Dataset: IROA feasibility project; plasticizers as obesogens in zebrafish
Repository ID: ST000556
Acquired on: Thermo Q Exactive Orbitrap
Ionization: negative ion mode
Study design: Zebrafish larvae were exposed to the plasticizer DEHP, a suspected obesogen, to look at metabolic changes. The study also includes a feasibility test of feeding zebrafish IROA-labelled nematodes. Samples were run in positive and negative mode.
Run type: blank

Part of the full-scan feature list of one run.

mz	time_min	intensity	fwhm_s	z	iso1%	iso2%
112.989	12.66	2.1e4	3	-	-	-
444.893	12.66	7.0e3	3	-	-	-
112.955	12.67	8.5e3	197	-	-	-
176.960	12.67	5.9e3	3	-	-	-
168.030	12.67	5.9e3	4	-	-	-
92.025	12.68	2.5e4	5	-	-	-
333.169	12.68	8.1e3	2	-	-	-
379.174	12.68	1.2e4	3	-	-	-
171.020	12.70	6.4e3	2	-	-	-
297.152	12.71	1.5e4	4	-	-	-
197.118	12.71	6.0e3	2	-	-	-
383.241	12.72	6.9e3	2	-	-	-
656.882	12.72	5.9e3	2	-	-	-
195.139	12.73	6.5e3	2	-	-	-
376.903	12.73	6.4e3	7	-	-	-
94.925	12.74	8.5e3	44	-	-	-
205.123	12.75	7.4e3	3	-	-	-
249.964	12.75	6.1e3	4	-	-	-
187.097	12.75	6.6e3	5	-	-	-
247.134	12.75	6.0e3	2	-	-	-
126.881	12.76	7.4e3	4	-	-	-
351.133	12.76	2.8e4	3	1	19	31
193.160	12.76	1.2e4	2	-	-	-
331.150	12.76	1.0e4	2	-	-	-
565.126	12.76	1.0e4	3	-	-	-
383.145	12.76	7.1e3	2	-	-	-
118.041	12.76	7.0e3	3	-	-	-
143.036	12.76	6.9e3	7	-	-	-
140.986	12.77	4.2e4	546	-	-	-
429.151	12.77	4.1e4	3	1	19	-
197.963	12.77	3.5e4	198	-	-	-
329.152	12.77	2.9e4	2	-	-	-
378.154	12.77	2.2e4	2	1	21	-
497.139	12.77	1.7e4	2	-	-	-
90.998	12.77	1.5e4	5	-	-	-
423.133	12.77	9.4e3	2	-	-	-
633.116	12.77	8.3e3	2	-	-	-
176.843	12.77	8.3e3	6	-	-	-
97.040	12.77	7.6e3	1	-	-	-
419.121	12.77	7.2e3	2	-	-	-
